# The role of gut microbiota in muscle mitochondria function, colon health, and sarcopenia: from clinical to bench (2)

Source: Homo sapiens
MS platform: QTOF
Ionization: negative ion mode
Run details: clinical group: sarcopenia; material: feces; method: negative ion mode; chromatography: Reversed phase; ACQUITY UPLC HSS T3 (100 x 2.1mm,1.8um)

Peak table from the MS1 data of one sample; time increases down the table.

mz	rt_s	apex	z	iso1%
475.963	257	3.2e2	-	-
291.902	257	1.2e3	-	-
378.119	257	9.7e2	-	-
149.009	257	9.0e2	-	-
166.042	257	5.6e2	-	-
197.903	257	4.2e2	-	-
119.037	257	2.9e2	-	-
505.206	258	7.2e2	-	-
195.768	258	4.0e2	-	-
351.100	258	3.7e2	-	-
183.064	258	3.7e2	-	-
241.108	258	3.2e2	-	-
170.884	258	3.2e2	-	-
317.103	259	4.4e2	-	-
981.015	259	3.5e2	-	-
166.865	259	3.0e2	-	-
258.819	259	3.0e2	-	-
177.845	259	4.5e2	-	-
164.066	260	9.5e2	-	-
186.113	260	5.8e2	-	-
293.102	260	6.4e2	-	-
243.030	260	4.7e2	-	-
198.907	260	3.2e2	-	-
201.025	260	3.0e2	-	-
120.075	261	5.7e2	-	-
356.098	261	4.3e2	-	-
724.388	261	3.5e2	-	-
158.847	262	4.2e2	-	-
319.129	262	4.0e2	-	-
168.887	262	3.4e2	-	-
257.131	262	3.3e2	-	-
243.124	262	1.1e3	-	-
210.113	262	6.7e2	-	-
258.818	262	3.1e2	-	-
233.139	262	2.9e2	-	-
283.967	262	2.5e2	-	-
335.161	263	8.3e2	-	-
203.832	263	5.6e2	-	-
361.222	263	3.9e2	-	-
217.851	263	3.5e2	-	-
400.171	263	3.5e2	-	-
303.135	263	4.9e2	-	-
85.030	263	4.7e2	-	-
265.108	263	4.2e2	-	-
443.825	264	4.6e2	-	-
232.984	264	4.4e2	-	-
268.953	264	2.9e2	-	-
441.828	265	1.3e3	-	-
343.212	265	1.1e3	-	-
439.831	265	1.1e3	-	-
288.039	265	6.9e2	-	-
273.170	265	6.7e2	-	-
479.263	265	6.5e2	-	-
248.978	265	6.2e2	-	-
370.004	265	5.0e2	-	-
173.118	265	3.8e2	-	-
257.139	265	3.1e2	-	-
113.989	265	3.1e2	-	-
313.958	265	1.3e3	-	-
209.080	265	1.2e3	-	-
169.087	265	5.3e2	-	-
323.975	265	4.8e2	-	-
351.933	265	4.1e2	-	-
406.207	265	3.8e2	-	-
466.290	265	3.4e2	-	-
199.098	265	2.8e2	-	-
210.079	266	4.7e2	-	-
581.225	266	6.7e2	-	-
401.216	266	3.8e2	-	-
1036.993	266	2.9e2	-	-
136.077	267	1.1e3	-	-
129.092	267	5.3e2	-	-
453.966	267	4.7e2	-	-
427.069	267	1.2e3	-	-
351.085	267	9.4e2	-	-
481.279	267	7.2e2	-	-
659.211	267	6.4e2	-	-
667.284	267	6.2e2	-	-
375.149	267	6.1e2	-	-
400.171	267	5.8e2	-	-
449.051	267	4.7e2	-	-
498.017	267	4.0e2	-	-
449.158	267	3.5e2	-	-
681.300	267	3.0e2	-	-
427.177	268	1.0e3	-	-
365.079	268	8.2e2	-	-
359.076	268	7.3e2	-	-
489.943	268	6.7e2	-	-
414.080	268	5.9e2	-	-
491.940	268	5.4e2	-	-
374.087	268	4.4e2	-	-
430.045	268	4.3e2	-	-
367.076	268	4.2e2	-	-
367.212	268	1.1e3	-	-
495.258	268	7.7e2	-	-
430.207	268	7.2e2	-	-
389.164	268	6.4e2	-	-
275.176	268	5.7e2	-	-
403.188	268	4.7e2	-	-
239.129	268	4.4e2	-	-
